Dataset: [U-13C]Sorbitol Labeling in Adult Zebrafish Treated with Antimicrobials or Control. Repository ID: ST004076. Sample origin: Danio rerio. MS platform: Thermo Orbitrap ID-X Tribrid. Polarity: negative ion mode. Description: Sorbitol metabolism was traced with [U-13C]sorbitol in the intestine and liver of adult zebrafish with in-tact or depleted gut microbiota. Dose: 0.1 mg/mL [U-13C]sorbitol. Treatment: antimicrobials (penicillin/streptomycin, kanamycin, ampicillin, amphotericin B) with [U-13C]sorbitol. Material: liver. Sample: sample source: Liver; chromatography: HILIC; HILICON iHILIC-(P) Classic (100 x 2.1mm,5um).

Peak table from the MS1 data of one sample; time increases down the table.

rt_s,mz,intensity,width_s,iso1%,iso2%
495,99.006,4.3e3,14,-,-
495,151.043,3.3e3,23,-,-
495,113.024,2.8e3,13,-,-
496,174.957,3.4e4,19,-,-
496,116.934,8.8e3,11,-,-
496,288.033,8.6e3,7,10,-
496,179.046,3.6e3,19,-,-
496,116.928,3.3e3,11,-,-
496,129.019,3.1e3,13,-,-
496,113.989,3.0e3,6,-,-
497,114.936,2.5e4,17,-,-
497,99.009,1.1e4,4,-,-
497,129.056,5.9e3,16,-,-
497,119.947,5.2e3,7,-,-
497,171.030,5.1e3,11,-,-
497,109.041,2.7e3,20,-,-
497,122.025,2.6e3,15,-,-
497,96.970,1.2e4,13,-,-
497,112.999,1.2e4,17,-,-
497,167.021,8.9e3,7,-,-
497,121.031,4.8e3,5,-,-
497,98.972,3.4e3,7,-,-
497,127.001,2.9e3,16,-,-
497,143.991,2.9e3,10,-,-
497,87.003,2.8e3,12,-,-
498,102.056,3.2e3,2,-,-
498,266.051,1.2e4,8,-,-
498,203.061,5.9e3,10,-,-
498,136.863,2.9e3,7,-,-
499,114.936,2.0e4,2,-,-
499,208.985,6.2e3,4,-,-
500,248.041,1.1e4,15,-,-
500,271.004,1.8e4,4,-,-
501,119.038,6.1e3,13,-,-
501,141.021,5.0e3,8,-,-
501,328.071,3.0e3,4,-,-
501,187.003,2.8e3,3,-,-
501,124.051,3.8e3,3,-,-
502,117.020,1.1e4,5,-,-
502,162.984,8.3e3,13,-,-
502,123.996,5.0e3,5,-,-
502,123.963,4.5e3,2,-,-
502,141.021,3.8e3,5,-,-
502,88.041,3.1e3,4,-,-
503,125.007,3.5e4,3,-,-
503,124.000,5.7e3,4,-,-
503,123.963,5.1e3,5,-,-
503,123.982,4.6e3,3,-,-
504,124.033,6.9e3,3,-,-
504,173.423,3.2e3,28,-,-
504,124.057,3.2e3,15,-,-
504,124.051,7.7e3,2,-,-
504,248.043,6.1e3,6,-,-
504,124.020,4.5e3,13,-,-
504,106.981,3.0e3,4,-,-
505,123.958,4.2e3,3,-,-
505,123.982,3.2e3,8,-,-
506,624.068,5.1e3,7,-,-
507,106.981,3.9e3,10,-,-
507,250.021,6.3e3,7,-,-
507,150.023,5.8e3,8,-,-
508,125.007,5.9e4,5,-,-
508,499.053,2.8e4,6,10,14
508,103.041,2.9e3,8,-,-
508,150.024,2.7e3,14,-,-
509,250.025,1.5e4,7,18,10
510,206.010,1.2e4,14,-,-
511,114.937,4.9e3,6,-,-
511,249.014,4.1e3,10,-,-
512,125.006,3.5e4,7,-,-
512,250.026,5.4e3,4,-,-
512,81.953,4.4e3,13,-,-
512,124.050,5.5e3,8,-,-
513,134.865,5.8e3,33,-,-
513,245.042,4.2e3,5,-,-
513,123.948,3.9e3,11,-,-
513,125.899,4.5e4,5,-,-
513,174.956,1.2e4,4,-,-
513,248.972,3.1e3,3,-,-
514,128.010,3.0e3,11,-,-
515,68.996,1.5e4,4,-,-
515,120.038,5.1e3,4,-,-
515,155.066,5.1e3,4,-,-
515,147.947,3.7e3,6,-,-
515,99.020,2.7e3,4,-,-
515,157.124,9.3e3,2,-,-
515,206.011,8.5e3,23,-,-
515,147.030,6.3e3,7,-,-
515,112.999,5.7e3,3,-,-
515,101.024,5.4e3,5,-,-
515,245.043,2.9e3,7,-,-
516,127.897,1.3e4,23,-,-
516,206.012,5.5e3,8,-,-
516,121.030,4.2e3,5,-,-
516,132.868,1.5e4,28,-,-
516,134.866,8.9e3,23,-,-
516,79.959,3.3e3,6,-,-
517,106.041,7.0e3,2,-,-
517,87.009,4.9e3,7,-,-
517,96.976,3.6e3,16,-,-
517,173.423,3.2e3,13,-,-
518,83.025,1.1e4,2,-,-
518,75.009,4.8e3,6,-,-
518,134.895,3.7e3,5,-,-
518,243.011,2.8e3,5,-,-
518,102.057,2.7e3,5,-,-
518,174.957,2.5e4,5,-,-
518,279.077,4.9e3,9,-,-
518,122.976,3.3e3,10,-,-
519,271.004,1.9e4,10,-,-
519,141.020,1.2e4,20,-,-
519,73.030,2.6e4,5,-,-
520,109.041,7.5e3,5,-,-
520,119.976,5.6e3,11,-,-
520,136.863,3.2e3,19,-,-
520,111.020,3.2e3,8,-,-
520,82.041,2.6e3,4,-,-
521,128.010,3.1e3,8,-,-
521,114.936,3.1e4,11,-,-
522,155.065,1.1e4,33,12,-
522,112.052,1.1e4,24,-,-
522,109.041,9.1e3,4,-,-
522,100.004,3.0e3,5,-,-
523,88.040,8.9e3,68,-,-
523,112.052,8.0e3,6,-,-
523,98.972,5.2e3,8,-,-
523,145.051,3.5e3,12,-,-
524,125.900,8.0e4,43,-,-
524,208.985,7.9e3,12,-,-
524,114.936,2.9e4,4,-,-
524,130.087,1.9e4,22,7,-
525,181.966,3.7e3,10,-,-
525,217.057,6.6e3,23,-,-
525,143.036,3.7e3,7,-,-
526,121.031,4.1e3,16,15,41
527,120.039,1.1e4,5,-,-
527,156.998,3.5e3,10,-,-
527,292.058,4.8e3,8,-,-
527,136.863,3.8e3,11,-,-
529,203.022,2.7e3,8,-,-
529,154.066,4.9e3,19,-,-
529,154.066,3.6e3,22,-,-
530,128.035,3.3e4,9,4,-
530,313.113,1.2e4,8,14,-
530,141.020,9.5e3,30,-,-
530,154.064,4.4e3,20,-,-
530,291.131,6.4e3,6,13,-
530,203.020,5.2e3,9,-,-
530,208.057,5.2e3,10,-,-
530,181.038,2.6e3,8,-,-
531,300.131,2.9e3,9,-,-
531,201.027,2.7e3,7,-,-
532,230.039,9.0e3,10,-,-
532,401.130,4.0e3,9,20,-
532,322.113,2.8e3,10,-,-
532,128.054,2.6e3,6,-,-
532,239.115,1.6e4,9,11,-
532,227.065,1.2e4,11,-,-
533,74.025,3.3e4,7,-,-
533,101.025,4.2e3,4,-,-
533,157.087,2.6e3,83,-,-
534,151.043,3.5e3,28,-,-
535,120.038,2.0e4,8,-,-
535,102.056,3.7e3,24,-,-
536,146.046,1.9e4,9,-,-
536,243.011,3.5e3,8,-,-
536,161.046,2.9e3,5,-,-
536,109.041,1.5e4,24,-,-
536,134.894,6.6e3,35,-,-
537,308.099,6.0e3,10,-,-
537,102.056,3.5e3,5,-,-
538,106.041,2.7e4,34,-,-
539,112.999,8.7e3,26,-,-
539,98.972,4.6e3,23,-,-
539,116.929,2.7e3,5,-,-
539,94.981,4.6e4,23,-,-
540,320.092,7.8e3,7,-,-
540,146.025,5.2e3,32,-,-
541,111.020,5.5e3,67,-,-
541,179.046,4.4e3,64,-,-
541,115.040,4.0e3,5,-,-
541,156.991,2.9e4,24,-,-
541,156.001,4.1e3,75,-,-
542,120.038,2.3e4,10,-,-
544,101.024,1.3e4,18,-,-
544,87.003,4.4e3,15,-,-
544,173.423,3.1e3,4,-,-
545,114.936,3.6e4,10,-,-
546,82.041,3.0e3,5,-,-
546,216.023,2.9e3,10,-,-
547,117.019,1.6e4,31,-,-
547,114.019,9.3e3,7,-,-
547,213.049,3.2e3,8,-,-
547,95.025,4.4e3,22,-,-
548,187.072,4.6e3,10,-,-
548,136.863,3.0e3,5,-,-
548,101.061,2.9e3,8,-,-
548,111.020,2.9e3,4,-,-
550,149.944,3.4e3,75,-,-
551,141.020,1.1e4,24,-,-
